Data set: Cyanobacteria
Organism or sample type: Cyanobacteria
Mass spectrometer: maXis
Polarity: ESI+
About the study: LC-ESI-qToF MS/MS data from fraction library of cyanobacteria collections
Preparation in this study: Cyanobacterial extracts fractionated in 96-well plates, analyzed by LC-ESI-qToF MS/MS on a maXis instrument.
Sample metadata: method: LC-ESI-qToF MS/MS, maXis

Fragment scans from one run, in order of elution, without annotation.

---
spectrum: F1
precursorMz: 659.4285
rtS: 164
m_z: [109.100, 135.045, 147.072, 192.102, 244.168, 261.061, 262.177, 338.166, 356.180, 373.206, 375.036, 375.179, 383.189, 391.213, 392.215, 404.066, 473.180, 512.903, 515.290, 525.251, 526.247, 656.232]
y: [27.2, 25.9, 24.1, 22.8, 95.7, 24.1, 38.0, 35.8, 53.5, 44.0, 25.0, 35.4, 23.3, 100.0, 41.4, 24.1, 25.9, 26.3, 23.3, 59.9, 25.9, 27.2]

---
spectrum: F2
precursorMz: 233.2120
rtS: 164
m_z: [106.064, 120.042, 131.879, 133.047, 134.022, 134.058, 138.961, 147.006, 151.086, 157.992, 160.062, 165.086, 166.047, 169.130, 172.086, 189.066, 191.011, 192.924, 194.995, 196.069, 205.056, 214.102]
y: [24.6, 25.1, 26.2, 22.1, 24.6, 70.3, 24.1, 23.1, 100.0, 27.7, 25.7, 23.1, 25.1, 21.5, 21.5, 28.2, 21.5, 22.1, 23.1, 29.2, 21.5, 23.1]

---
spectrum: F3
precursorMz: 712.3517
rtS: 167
m_z: [227.136, 244.048, 262.188, 312.043, 331.061, 373.091, 374.096, 384.087, 401.091, 402.091, 403.096, 405.085, 432.117, 450.132, 476.103, 517.120, 535.123, 560.157, 578.167, 579.170, 580.168, 710.204]
y: [16.0, 18.1, 16.4, 17.5, 16.2, 34.8, 29.8, 20.1, 16.0, 65.2, 22.5, 21.8, 15.8, 61.1, 21.6, 22.5, 34.8, 23.1, 100.0, 25.5, 19.2, 70.8]

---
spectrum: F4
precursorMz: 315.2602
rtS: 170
m_z: [93.066, 95.050, 135.044, 158.052, 162.974, 169.097, 171.119, 173.132, 186.989, 200.072, 216.811, 236.142, 239.128, 249.086, 260.128, 291.166, 297.187, 303.367, 304.161, 305.161, 305.665, 313.178]
y: [33.5, 34.8, 35.5, 36.1, 50.3, 35.5, 34.8, 37.4, 35.5, 35.5, 41.3, 34.8, 49.7, 34.2, 47.7, 69.0, 41.9, 36.1, 36.1, 75.5, 100.0, 40.0]

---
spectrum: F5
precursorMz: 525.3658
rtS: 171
m_z: [116.106, 126.089, 149.061, 167.113, 169.094, 191.106, 227.135, 272.161, 290.169, 291.180, 300.156, 319.144, 330.150, 334.158, 335.159, 336.165, 374.166, 480.267, 481.269, 483.164, 508.262, 509.268]
y: [17.4, 34.7, 16.8, 19.8, 16.6, 57.1, 15.2, 21.4, 19.0, 15.8, 21.6, 23.2, 20.6, 100.0, 15.4, 16.8, 18.8, 78.6, 34.9, 15.8, 54.9, 23.9]

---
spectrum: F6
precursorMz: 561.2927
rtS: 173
m_z: [135.017, 137.095, 226.034, 229.022, 239.045, 240.022, 254.033, 257.059, 262.173, 284.054, 285.049, 331.096, 356.123, 370.101, 417.165, 471.196, 481.184, 489.191, 559.175, 559.269, 559.775, 561.288]
y: [36.5, 34.3, 34.3, 38.8, 35.4, 42.1, 47.2, 100.0, 35.4, 70.8, 38.8, 43.3, 40.4, 40.4, 35.9, 59.5, 38.8, 48.9, 38.2, 58.4, 36.5, 41.6]

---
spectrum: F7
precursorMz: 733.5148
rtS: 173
m_z: [191.102, 227.136, 244.165, 262.174, 292.155, 340.153, 356.184, 375.185, 386.199, 387.095, 396.207, 409.226, 417.184, 523.241, 543.265, 547.240, 603.349, 713.342, 714.313, 715.349, 730.329, 731.349]
y: [30.5, 29.7, 40.6, 42.5, 32.0, 30.5, 26.7, 28.6, 28.6, 24.8, 74.8, 100.0, 30.5, 41.7, 38.7, 70.3, 31.2, 65.8, 25.6, 30.5, 62.8, 41.0]

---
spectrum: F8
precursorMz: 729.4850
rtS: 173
m_z: [135.043, 191.104, 224.142, 228.116, 244.158, 245.148, 262.174, 270.143, 354.170, 373.202, 376.181, 391.217, 396.211, 409.222, 523.235, 525.254, 543.265, 560.161, 579.313, 599.339, 713.333, 714.341]
y: [48.2, 60.4, 33.9, 39.5, 63.9, 55.2, 37.4, 37.0, 44.3, 44.3, 43.0, 64.3, 59.5, 86.9, 58.2, 35.6, 100.0, 37.0, 66.1, 48.2, 54.8, 39.1]

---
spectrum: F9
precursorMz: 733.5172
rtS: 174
m_z: [191.106, 192.105, 227.136, 338.168, 372.184, 374.188, 389.204, 391.211, 396.212, 409.226, 413.201, 523.243, 524.242, 543.262, 544.262, 547.238, 548.247, 599.332, 665.354, 713.329, 730.349, 731.351]
y: [44.5, 33.5, 35.9, 47.8, 31.4, 69.0, 57.2, 37.5, 80.8, 73.5, 43.3, 55.9, 35.1, 100.0, 67.0, 61.2, 31.4, 30.2, 30.6, 45.7, 48.6, 79.6]

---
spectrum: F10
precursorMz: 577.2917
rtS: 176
m_z: [100.112, 117.149, 227.104, 233.121, 259.043, 262.140, 270.021, 281.074, 285.163, 289.142, 301.053, 308.107, 317.127, 358.681, 415.151, 436.288, 458.168, 467.208, 500.161, 529.748, 575.180, 575.314]
y: [69.8, 66.3, 65.1, 93.1, 62.8, 100.0, 69.8, 97.7, 73.3, 62.8, 90.7, 86.0, 71.0, 68.6, 65.1, 73.3, 71.0, 71.0, 64.0, 68.6, 66.3, 79.1]

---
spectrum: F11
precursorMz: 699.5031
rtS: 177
m_z: [191.105, 211.140, 244.166, 262.176, 304.168, 305.142, 334.160, 340.185, 357.216, 358.215, 359.054, 373.216, 375.217, 396.221, 409.148, 414.069, 440.213, 509.261, 510.265, 530.247, 565.327, 617.233]
y: [50.7, 52.8, 38.2, 40.7, 28.6, 36.2, 30.1, 66.8, 58.3, 28.6, 29.1, 32.2, 39.2, 57.8, 30.1, 39.2, 28.6, 100.0, 35.2, 31.1, 54.8, 32.2]

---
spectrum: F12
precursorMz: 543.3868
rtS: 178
m_z: [129.088, 135.043, 143.120, 151.012, 191.107, 294.022, 312.130, 312.159, 314.097, 319.180, 321.991, 322.120, 333.102, 361.101, 373.141, 378.173, 393.681, 447.849, 467.234, 508.270, 535.733, 541.260]
y: [50.7, 56.0, 40.5, 39.8, 41.9, 41.2, 41.2, 60.8, 41.2, 37.8, 39.2, 38.5, 40.5, 48.0, 42.6, 41.9, 41.2, 40.5, 47.3, 45.2, 40.5, 100.0]

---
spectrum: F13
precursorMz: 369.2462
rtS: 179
m_z: [135.041, 151.037, 174.096, 176.067, 191.105, 192.106, 245.146, 263.129, 272.132, 291.192, 291.227, 300.165, 300.670, 339.130, 357.179, 360.177, 360.780, 362.181, 366.176, 366.675, 367.104, 367.172]
y: [46.7, 19.4, 24.9, 22.0, 92.2, 21.7, 27.0, 17.4, 68.4, 20.3, 18.6, 100.0, 30.1, 25.8, 20.0, 17.7, 18.6, 19.7, 22.3, 36.5, 18.0, 60.3]

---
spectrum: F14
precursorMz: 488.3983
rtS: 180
m_z: [135.115, 159.112, 169.105, 191.104, 213.047, 227.136, 233.186, 325.238, 350.177, 358.188, 364.099, 365.159, 378.084, 398.140, 413.262, 414.270, 447.235, 462.163, 467.273, 470.287, 482.163, 485.704]
y: [50.3, 52.9, 38.2, 51.6, 37.6, 49.7, 36.9, 100.0, 36.3, 36.3, 37.6, 38.2, 42.7, 37.6, 68.8, 54.8, 40.1, 36.3, 37.6, 83.4, 37.6, 38.2]

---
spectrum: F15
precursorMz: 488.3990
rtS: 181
m_z: [135.042, 163.113, 191.109, 197.779, 199.799, 203.107, 224.085, 233.185, 238.133, 241.076, 325.240, 330.156, 350.192, 413.260, 432.164, 451.149, 453.163, 458.027, 470.288, 474.247, 476.698, 485.159]
y: [88.6, 82.4, 100.0, 53.5, 57.9, 49.1, 50.0, 51.7, 49.1, 54.4, 69.3, 56.2, 50.0, 58.8, 67.6, 46.5, 68.4, 48.3, 70.2, 79.0, 49.1, 46.5]

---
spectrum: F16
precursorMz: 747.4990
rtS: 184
m_z: [135.043, 191.105, 227.131, 358.184, 373.207, 386.099, 391.218, 408.173, 420.209, 490.197, 525.253, 547.195, 553.261, 555.220, 559.246, 581.310, 587.219, 611.331, 729.347, 743.358, 744.361, 745.325]
y: [35.4, 44.2, 26.1, 36.9, 33.3, 32.1, 40.2, 31.3, 33.3, 32.5, 26.9, 38.2, 24.9, 50.2, 29.3, 28.9, 26.1, 27.7, 27.7, 27.7, 46.6, 100.0]

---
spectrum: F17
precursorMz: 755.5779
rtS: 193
m_z: [99.897, 191.105, 244.165, 262.177, 322.175, 340.188, 355.203, 376.203, 377.229, 386.196, 392.222, 413.227, 486.261, 553.239, 565.318, 566.337, 590.082, 691.273, 715.373, 750.769, 751.415, 752.341]
y: [25.6, 69.0, 37.2, 35.1, 29.3, 45.5, 34.7, 24.8, 34.3, 24.8, 38.9, 26.0, 30.6, 26.0, 100.0, 26.0, 24.0, 25.2, 26.9, 26.0, 29.8, 28.1]

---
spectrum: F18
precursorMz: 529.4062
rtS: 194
m_z: [120.027, 173.997, 191.105, 322.773, 323.041, 357.163, 358.179, 358.683, 359.110, 371.100, 406.871, 442.293, 449.669, 466.743, 468.169, 486.326, 511.254, 521.752, 522.289, 523.258, 526.263, 527.278]
y: [8.6, 9.1, 25.4, 8.9, 8.8, 14.4, 41.8, 15.2, 8.9, 8.8, 8.8, 9.2, 9.1, 8.6, 10.0, 8.8, 12.1, 8.8, 10.4, 9.2, 19.4, 100.0]

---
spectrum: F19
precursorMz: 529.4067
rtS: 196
m_z: [98.091, 115.037, 146.059, 199.072, 201.063, 217.030, 220.140, 227.135, 243.026, 289.135, 298.155, 341.111, 358.173, 385.170, 401.199, 413.161, 478.228, 511.196, 516.551, 523.207, 526.709, 527.281]
y: [13.9, 15.6, 11.8, 12.5, 15.3, 13.4, 11.6, 15.3, 12.0, 18.4, 11.8, 12.3, 28.5, 12.3, 11.6, 12.3, 12.0, 11.8, 14.4, 12.3, 12.5, 100.0]

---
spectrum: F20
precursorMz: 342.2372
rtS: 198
m_z: [135.042, 152.074, 156.099, 173.088, 175.144, 190.124, 191.104, 194.076, 205.142, 208.134, 209.152, 214.106, 236.085, 237.060, 244.135, 260.123, 292.153, 323.794, 324.145, 325.234, 325.677, 333.163]
y: [100.0, 31.6, 34.8, 39.3, 41.1, 46.8, 39.9, 32.3, 32.3, 51.3, 35.5, 48.1, 46.8, 36.7, 33.5, 53.8, 53.2, 41.8, 31.6, 82.9, 33.5, 99.4]

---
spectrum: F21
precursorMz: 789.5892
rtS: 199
m_z: [244.162, 262.174, 276.155, 304.150, 356.188, 391.222, 409.229, 413.193, 452.274, 453.277, 564.284, 581.316, 599.326, 600.326, 601.337, 603.298, 604.303, 735.380, 771.411, 786.415, 787.284, 787.412]
y: [18.3, 11.9, 10.7, 12.5, 14.1, 17.4, 30.2, 27.2, 32.2, 14.8, 11.6, 16.0, 44.3, 12.5, 12.5, 100.0, 20.8, 11.6, 14.6, 21.7, 11.7, 23.1]

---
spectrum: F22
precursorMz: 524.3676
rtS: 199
m_z: [111.078, 121.102, 165.033, 185.038, 190.124, 191.108, 220.005, 244.165, 290.176, 310.132, 325.228, 334.152, 365.235, 405.192, 405.685, 412.782, 414.186, 418.186, 418.283, 479.135, 480.274, 501.279]
y: [22.0, 23.3, 22.4, 37.5, 22.9, 40.8, 25.7, 32.6, 30.6, 38.4, 40.0, 23.7, 26.1, 49.4, 39.6, 24.9, 23.7, 22.9, 22.9, 28.2, 100.0, 27.8]

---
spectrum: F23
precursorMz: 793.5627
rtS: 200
m_z: [135.045, 228.135, 262.176, 272.138, 350.188, 374.194, 392.199, 413.199, 439.258, 452.277, 465.297, 474.238, 483.287, 599.335, 603.303, 604.300, 654.863, 772.407, 773.431, 789.430, 790.429, 791.427]
y: [8.7, 10.1, 12.3, 8.7, 8.9, 11.3, 16.9, 12.7, 9.6, 21.2, 8.4, 9.0, 10.1, 10.7, 100.0, 28.9, 10.1, 9.0, 8.7, 24.6, 25.0, 9.6]

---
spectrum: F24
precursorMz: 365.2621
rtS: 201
m_z: [103.038, 112.085, 127.034, 135.042, 145.062, 191.110, 192.028, 201.110, 205.123, 227.135, 234.064, 244.167, 264.140, 270.100, 270.144, 284.176, 304.172, 345.157, 345.656, 358.121, 363.169, 363.247]
y: [12.6, 14.9, 12.9, 55.2, 12.6, 14.4, 14.1, 100.0, 22.5, 14.4, 12.9, 13.1, 15.8, 12.9, 16.8, 13.1, 13.1, 36.9, 12.6, 13.9, 53.0, 23.3]

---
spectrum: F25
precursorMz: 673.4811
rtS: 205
m_z: [177.162, 191.106, 235.207, 246.982, 264.127, 265.144, 288.212, 340.149, 347.094, 350.181, 350.684, 351.182, 402.713, 511.287, 512.289, 513.287, 519.183, 645.231, 670.332, 670.830, 671.332, 671.841]
y: [6.2, 10.4, 10.0, 6.7, 8.1, 7.5, 6.4, 8.3, 8.7, 10.5, 8.2, 7.1, 6.3, 100.0, 52.5, 14.4, 7.2, 7.4, 9.4, 15.4, 6.8, 6.3]

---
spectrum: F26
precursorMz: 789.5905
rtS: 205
m_z: [191.104, 192.110, 227.135, 245.146, 262.175, 374.196, 391.217, 392.201, 409.226, 410.229, 413.198, 452.276, 453.280, 464.708, 565.324, 599.328, 600.345, 603.296, 604.295, 785.412, 786.404, 787.407]
y: [25.6, 27.5, 27.2, 21.4, 80.9, 21.0, 21.7, 25.6, 67.0, 26.9, 53.4, 21.0, 25.9, 21.7, 33.7, 47.6, 23.9, 100.0, 29.5, 21.7, 34.3, 25.9]

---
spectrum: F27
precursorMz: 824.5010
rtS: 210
m_z: [244.168, 284.042, 341.063, 342.070, 361.089, 371.075, 373.094, 374.103, 384.084, 401.085, 402.096, 405.078, 488.178, 506.191, 591.182, 592.201, 616.222, 617.212, 634.228, 635.228, 636.240, 822.342]
y: [15.5, 20.2, 16.6, 26.9, 18.2, 18.9, 30.3, 24.2, 15.3, 39.5, 57.7, 28.9, 15.9, 25.4, 24.7, 16.1, 37.2, 20.7, 100.0, 48.9, 19.9, 23.6]

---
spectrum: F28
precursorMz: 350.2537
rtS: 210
m_z: [135.042, 143.082, 150.130, 171.101, 191.105, 225.096, 229.148, 250.177, 253.116, 261.154, 262.137, 262.173, 270.136, 271.146, 274.144, 284.159, 310.129, 317.089, 319.159, 348.220, 348.388, 348.666]
y: [100.0, 34.9, 36.2, 33.6, 39.5, 34.2, 32.9, 42.1, 34.2, 32.2, 36.8, 35.5, 42.1, 49.3, 34.2, 47.4, 33.6, 34.9, 32.2, 53.3, 34.2, 40.8]

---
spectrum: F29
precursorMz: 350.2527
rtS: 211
m_z: [133.064, 136.044, 139.842, 171.077, 191.106, 192.110, 195.023, 211.137, 224.130, 226.122, 227.132, 228.138, 252.072, 253.065, 263.084, 284.165, 297.081, 301.996, 332.678, 334.171, 341.176, 348.183]
y: [47.1, 47.1, 48.1, 46.1, 73.1, 76.9, 46.1, 53.9, 47.1, 46.1, 58.7, 52.9, 46.1, 53.9, 48.1, 53.9, 51.0, 51.0, 51.0, 100.0, 54.8, 48.1]

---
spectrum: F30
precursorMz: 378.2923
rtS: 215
m_z: [97.029, 107.045, 133.065, 141.103, 145.062, 147.075, 166.085, 190.122, 191.105, 192.104, 193.135, 194.117, 211.142, 227.139, 273.142, 284.157, 292.159, 310.139, 321.179, 365.145, 375.216, 376.205]
y: [37.6, 20.5, 27.6, 24.5, 33.4, 22.8, 26.2, 39.9, 100.0, 24.8, 25.9, 23.9, 25.1, 28.8, 57.0, 80.3, 21.1, 21.4, 26.8, 25.9, 20.8, 29.9]

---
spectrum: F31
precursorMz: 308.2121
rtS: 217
m_z: [107.045, 129.068, 132.046, 133.103, 134.058, 137.060, 152.901, 173.093, 174.097, 190.121, 191.104, 192.039, 192.108, 197.027, 207.057, 208.134, 230.056, 232.092, 236.167, 245.119, 254.191, 276.023]
y: [28.2, 23.8, 22.6, 19.0, 23.4, 24.2, 20.2, 43.5, 20.6, 21.4, 100.0, 19.8, 34.3, 19.4, 23.8, 45.2, 19.4, 19.0, 35.5, 21.8, 24.2, 23.0]

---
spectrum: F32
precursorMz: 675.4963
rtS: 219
m_z: [214.260, 254.997, 289.108, 291.061, 313.668, 317.220, 332.220, 347.090, 365.138, 378.227, 389.228, 413.680, 420.663, 507.224, 511.288, 513.302, 515.304, 588.247, 659.341, 672.290, 673.226, 673.340]
y: [7.2, 7.3, 7.2, 7.2, 7.3, 8.2, 7.2, 7.2, 7.6, 8.8, 7.5, 7.3, 7.5, 7.6, 11.9, 49.7, 8.6, 7.2, 7.6, 11.5, 7.5, 100.0]

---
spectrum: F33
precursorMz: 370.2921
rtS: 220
m_z: [145.057, 173.098, 175.154, 191.108, 201.126, 211.144, 214.126, 249.035, 256.901, 292.941, 293.938, 324.188, 330.109, 338.174, 338.686, 339.086, 351.231, 353.865, 354.663, 356.168, 363.719, 367.723]
y: [47.2, 45.3, 50.0, 49.0, 51.9, 100.0, 47.2, 46.2, 46.2, 50.0, 45.3, 50.9, 46.2, 46.2, 49.0, 54.7, 44.3, 50.0, 52.8, 57.5, 46.2, 46.2]

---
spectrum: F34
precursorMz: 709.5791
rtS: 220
m_z: [259.071, 259.167, 294.131, 327.255, 357.668, 362.161, 378.203, 385.159, 404.711, 429.262, 431.252, 437.193, 487.223, 490.254, 522.253, 546.203, 559.341, 561.174, 564.228, 596.272, 613.821, 619.752]
y: [25.1, 23.1, 25.1, 24.6, 25.1, 23.1, 24.1, 27.2, 22.6, 24.6, 23.1, 100.0, 22.6, 23.1, 22.6, 22.6, 35.9, 25.1, 29.2, 25.6, 26.7, 23.1]

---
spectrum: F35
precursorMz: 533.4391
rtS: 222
m_z: [162.976, 170.027, 243.148, 247.164, 252.009, 262.200, 279.236, 327.165, 342.046, 346.129, 353.265, 354.265, 355.278, 371.282, 415.283, 437.196, 467.302, 468.835, 507.715, 515.195, 526.550, 530.283]
y: [53.0, 54.0, 46.0, 54.0, 61.0, 47.0, 46.0, 52.0, 56.0, 59.0, 100.0, 95.9, 50.0, 50.0, 51.0, 54.0, 58.0, 50.0, 47.0, 49.0, 55.0, 49.0]

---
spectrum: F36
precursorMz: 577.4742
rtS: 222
m_z: [112.038, 157.053, 170.121, 176.067, 185.049, 232.086, 279.175, 299.142, 315.136, 357.201, 386.241, 401.251, 406.362, 444.377, 474.692, 508.707, 517.760, 543.540, 545.816, 557.300, 574.346, 575.326]
y: [63.8, 63.8, 53.0, 63.8, 57.9, 55.4, 56.6, 56.6, 86.8, 60.2, 56.6, 57.9, 61.5, 63.8, 72.3, 57.9, 66.2, 59.1, 62.6, 55.4, 78.3, 100.0]

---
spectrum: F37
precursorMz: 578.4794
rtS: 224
m_z: [185.008, 215.114, 220.055, 241.886, 271.147, 277.131, 293.156, 300.045, 317.202, 330.062, 370.230, 386.210, 397.183, 400.793, 428.248, 438.414, 499.162, 512.286, 541.705, 559.675, 570.918, 575.325]
y: [37.8, 33.3, 34.1, 40.0, 51.1, 32.6, 35.5, 45.2, 34.8, 34.8, 41.5, 33.3, 44.4, 39.2, 47.4, 39.2, 100.0, 37.0, 34.1, 36.3, 37.8, 54.0]

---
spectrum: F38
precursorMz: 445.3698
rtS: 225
m_z: [98.117, 141.097, 148.070, 157.110, 167.107, 173.095, 182.188, 191.102, 202.041, 241.038, 245.175, 273.081, 300.993, 372.171, 373.210, 373.669, 386.175, 402.855, 405.181, 405.680, 419.167, 424.197]
y: [46.8, 59.6, 54.3, 48.9, 52.1, 46.8, 70.2, 79.8, 48.9, 52.1, 52.1, 47.9, 47.9, 47.9, 64.9, 79.8, 57.5, 50.0, 100.0, 54.3, 55.3, 55.3]

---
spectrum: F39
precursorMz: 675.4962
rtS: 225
m_z: [191.116, 219.211, 228.056, 263.128, 271.082, 283.140, 286.135, 289.088, 365.106, 386.206, 437.195, 438.199, 483.562, 513.304, 514.302, 514.341, 520.204, 591.815, 632.390, 633.236, 672.854, 673.341]
y: [12.3, 12.0, 12.5, 17.0, 12.5, 15.2, 14.5, 14.7, 22.1, 29.7, 88.2, 29.5, 12.5, 100.0, 23.1, 16.5, 13.0, 14.5, 12.0, 13.0, 17.7, 19.4]

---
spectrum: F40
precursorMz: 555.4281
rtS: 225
m_z: [108.039, 128.981, 143.044, 170.994, 186.092, 193.110, 197.099, 201.092, 243.118, 281.034, 283.200, 343.151, 346.673, 349.683, 378.224, 386.211, 386.703, 392.218, 396.240, 398.188, 407.683, 521.730]
y: [64.0, 66.3, 60.4, 66.3, 61.6, 57.0, 55.8, 54.6, 59.3, 55.8, 59.3, 66.3, 55.8, 58.1, 64.0, 62.8, 100.0, 57.0, 59.3, 55.8, 74.4, 55.8]

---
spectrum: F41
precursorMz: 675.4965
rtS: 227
m_z: [111.019, 165.127, 228.064, 260.084, 265.140, 335.158, 346.155, 346.670, 347.095, 376.962, 437.191, 438.199, 513.300, 514.305, 515.307, 609.298, 634.434, 667.328, 672.357, 672.847, 673.336, 673.446]
y: [12.2, 11.6, 12.6, 12.4, 15.8, 12.8, 18.3, 12.0, 13.9, 12.8, 73.0, 33.3, 100.0, 52.0, 12.0, 12.2, 11.6, 11.4, 18.1, 11.4, 18.7, 12.6]

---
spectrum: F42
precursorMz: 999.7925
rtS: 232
m_z: [509.295, 511.287, 511.353, 512.290, 513.293, 514.286, 696.952, 734.786]
y: [4.3, 100.0, 4.1, 45.4, 10.4, 5.0, 4.5, 4.2]

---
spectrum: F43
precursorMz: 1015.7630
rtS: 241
m_z: [243.147, 275.043, 291.152, 362.161, 365.196, 409.030, 410.154, 435.208, 511.288, 512.283, 525.286, 526.266, 527.257, 527.335, 528.261, 529.264, 530.240, 533.268, 533.340, 762.447, 773.814, 1001.574]
y: [9.1, 13.1, 10.6, 9.3, 12.0, 9.1, 11.8, 12.2, 11.7, 16.0, 10.6, 15.8, 100.0, 15.1, 24.0, 23.3, 9.9, 21.3, 9.3, 9.5, 9.5, 10.8]

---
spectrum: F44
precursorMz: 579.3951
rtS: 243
m_z: [148.855, 151.070, 182.187, 185.016, 192.033, 261.090, 273.110, 274.141, 277.177, 304.040, 349.242, 351.247, 393.255, 406.198, 477.106, 511.284, 512.292, 534.770, 535.258, 565.869, 576.184, 577.271]
y: [9.2, 10.9, 9.8, 10.9, 9.4, 9.4, 10.2, 9.0, 9.0, 9.4, 9.6, 10.0, 9.4, 11.1, 9.2, 100.0, 32.2, 9.6, 9.4, 10.0, 9.8, 11.1]

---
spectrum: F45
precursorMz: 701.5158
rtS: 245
m_z: [171.117, 235.101, 264.239, 274.072, 327.195, 375.215, 377.272, 390.262, 411.256, 446.651, 460.758, 527.245, 532.234, 539.317, 540.322, 550.123, 564.253, 568.089, 608.769, 683.361, 689.848, 699.407]
y: [39.3, 41.4, 38.6, 33.1, 37.9, 65.5, 35.2, 39.3, 33.1, 44.1, 33.8, 62.8, 34.5, 100.0, 65.5, 35.9, 35.9, 37.9, 37.2, 40.7, 33.1, 78.6]

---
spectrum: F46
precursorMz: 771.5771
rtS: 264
m_z: [135.052, 152.080, 159.112, 191.106, 262.171, 263.187, 272.152, 273.238, 297.087, 299.900, 363.199, 373.205, 373.262, 391.216, 391.851, 392.217, 393.233, 418.254, 581.314, 656.018, 708.569, 769.409]
y: [30.9, 34.3, 32.6, 100.0, 37.6, 30.4, 38.1, 33.1, 29.8, 31.5, 28.2, 77.9, 33.7, 90.1, 27.6, 43.1, 30.4, 28.2, 56.9, 31.5, 32.6, 27.6]

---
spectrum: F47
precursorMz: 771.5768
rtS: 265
m_z: [191.106, 192.102, 209.135, 246.167, 250.148, 288.159, 323.171, 338.168, 355.189, 356.178, 356.204, 372.175, 373.209, 374.196, 391.215, 392.209, 404.099, 562.145, 563.304, 581.315, 583.311, 742.228]
y: [63.3, 15.0, 15.5, 14.0, 13.2, 14.8, 13.2, 18.1, 14.5, 33.8, 15.8, 16.8, 40.5, 33.8, 100.0, 18.1, 13.5, 13.2, 14.8, 38.4, 14.2, 14.2]

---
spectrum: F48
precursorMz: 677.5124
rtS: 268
m_z: [152.067, 191.108, 263.071, 324.901, 340.197, 349.160, 386.190, 390.139, 399.169, 421.145, 482.730, 515.319, 516.322, 517.323, 529.294, 599.829, 602.261, 605.781, 654.770, 661.852, 675.251, 675.372]
y: [44.9, 37.3, 38.1, 39.0, 38.1, 35.6, 36.5, 44.9, 35.6, 37.3, 39.9, 100.0, 48.3, 50.9, 35.6, 48.3, 37.3, 44.9, 43.2, 36.5, 47.5, 50.0]

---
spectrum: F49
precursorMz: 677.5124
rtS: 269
m_z: [178.082, 191.107, 225.150, 334.215, 347.093, 347.170, 351.847, 359.197, 391.174, 393.195, 474.194, 515.327, 516.314, 523.081, 524.716, 558.870, 561.154, 573.198, 585.056, 615.745, 659.714, 669.940]
y: [23.0, 25.7, 24.6, 27.2, 38.2, 29.8, 32.5, 23.6, 23.6, 26.2, 28.8, 100.0, 38.7, 31.9, 25.7, 24.6, 29.8, 30.4, 26.7, 24.1, 24.6, 33.0]

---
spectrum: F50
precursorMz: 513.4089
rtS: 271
m_z: [147.044, 156.037, 173.135, 198.114, 231.104, 281.109, 299.163, 313.208, 348.800, 350.893, 378.207, 380.910, 388.133, 422.662, 423.869, 434.374, 471.321, 472.211, 473.137, 489.188, 501.831, 511.285]
y: [21.8, 24.2, 19.8, 22.2, 26.2, 19.8, 20.6, 24.2, 27.0, 27.8, 27.0, 20.2, 23.4, 24.2, 21.0, 19.8, 20.6, 20.2, 20.6, 23.0, 23.0, 100.0]

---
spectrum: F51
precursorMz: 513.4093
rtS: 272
m_z: [121.074, 237.066, 292.145, 297.091, 312.263, 332.184, 339.090, 371.139, 414.875, 416.125, 420.027, 424.120, 438.382, 444.851, 456.448, 472.510, 473.570, 479.117, 501.560, 506.246, 511.285, 511.334]
y: [19.3, 17.1, 15.1, 17.4, 16.7, 15.1, 15.1, 18.4, 15.1, 18.4, 17.7, 15.7, 16.4, 15.4, 18.0, 17.1, 16.4, 16.4, 20.3, 22.0, 100.0, 31.2]

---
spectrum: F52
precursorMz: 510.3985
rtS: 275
m_z: [156.036, 173.025, 177.171, 191.890, 203.050, 247.061, 259.080, 296.094, 311.268, 329.265, 330.276, 336.858, 337.271, 337.955, 357.688, 368.014, 381.715, 412.702, 452.135, 464.283, 465.117, 508.254]
y: [12.8, 13.6, 11.9, 11.4, 13.8, 11.6, 12.3, 13.8, 11.6, 20.8, 17.4, 11.6, 100.0, 13.3, 16.2, 14.8, 13.3, 13.3, 11.9, 17.9, 13.1, 21.5]

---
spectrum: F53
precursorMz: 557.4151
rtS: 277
m_z: [123.116, 148.048, 153.098, 191.000, 229.127, 239.237, 240.239, 242.902, 257.246, 265.028, 278.159, 313.271, 314.275, 331.281, 332.281, 332.325, 332.362, 465.256, 467.200, 513.292, 518.195, 531.586]
y: [9.5, 7.7, 6.7, 10.5, 7.0, 36.2, 28.0, 6.9, 7.5, 7.3, 6.7, 100.0, 42.6, 52.0, 23.1, 6.6, 9.1, 11.9, 7.5, 7.5, 7.7, 7.0]

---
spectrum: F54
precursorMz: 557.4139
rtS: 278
m_z: [239.235, 240.238, 313.271, 314.276, 315.277, 331.282, 332.285, 539.284]
y: [38.9, 16.3, 100.0, 21.4, 4.7, 71.2, 18.6, 8.0]

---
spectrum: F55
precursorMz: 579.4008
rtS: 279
m_z: [149.015, 165.158, 201.061, 230.994, 239.244, 249.001, 263.023, 331.274, 350.090, 353.008, 353.265, 354.271, 355.267, 369.255, 451.537, 460.116, 479.260, 481.321, 494.285, 515.706, 561.261, 577.390]
y: [8.6, 7.8, 7.9, 15.7, 7.6, 10.4, 8.4, 7.6, 7.8, 7.9, 100.0, 29.7, 9.6, 8.2, 8.6, 8.1, 9.5, 9.2, 7.6, 7.9, 21.1, 12.4]

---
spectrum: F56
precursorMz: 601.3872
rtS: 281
m_z: [194.084, 195.112, 196.895, 198.964, 202.058, 231.101, 270.982, 271.986, 286.973, 288.925, 288.988, 295.676, 308.976, 345.019, 345.219, 361.237, 374.824, 428.211, 437.194, 463.156, 555.222, 599.361]
y: [21.0, 17.3, 16.6, 26.6, 18.1, 20.3, 100.0, 31.4, 16.6, 16.6, 30.2, 19.2, 18.1, 44.6, 17.7, 17.3, 19.2, 17.0, 18.1, 17.3, 18.4, 22.1]

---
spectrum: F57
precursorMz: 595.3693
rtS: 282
m_z: [98.974, 124.985, 182.996, 204.946, 207.968, 219.044, 222.957, 252.863, 264.967, 282.976, 295.193, 300.676, 300.987, 313.203, 313.358, 342.090, 357.016, 375.027, 386.218, 387.232, 513.304, 515.295]
y: [23.2, 22.2, 44.5, 23.2, 25.1, 23.7, 40.1, 25.1, 100.0, 85.0, 32.9, 29.0, 31.4, 56.5, 26.1, 25.6, 28.5, 24.2, 25.1, 36.2, 44.0, 31.9]

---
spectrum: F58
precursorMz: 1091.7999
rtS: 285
m_z: [163.114, 239.236, 269.724, 313.270, 314.272, 513.299, 531.275, 539.288, 540.295, 541.277, 601.260, 601.359, 601.723, 602.258, 603.266, 647.109, 728.264, 864.383, 908.415, 913.039, 1079.663, 1088.563]
y: [12.3, 16.1, 13.0, 10.5, 10.7, 14.8, 11.0, 91.1, 13.2, 10.7, 100.0, 9.8, 9.4, 17.4, 11.6, 9.4, 10.5, 9.8, 10.5, 9.6, 9.8, 12.3]

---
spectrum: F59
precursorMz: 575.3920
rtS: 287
m_z: [48.939, 112.993, 137.111, 207.062, 239.240, 245.786, 249.016, 282.973, 293.177, 305.169, 311.193, 313.272, 331.281, 353.264, 354.265, 465.228, 465.266, 481.309, 529.268, 530.279, 542.781, 561.267]
y: [10.4, 9.1, 9.1, 9.9, 13.8, 9.1, 15.8, 9.1, 16.7, 9.1, 9.5, 12.5, 28.4, 100.0, 17.3, 10.0, 8.9, 9.3, 33.6, 12.8, 10.6, 14.7]

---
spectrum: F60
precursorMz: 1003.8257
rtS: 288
m_z: [513.303, 514.305, 515.307]
y: [100.0, 33.1, 10.1]
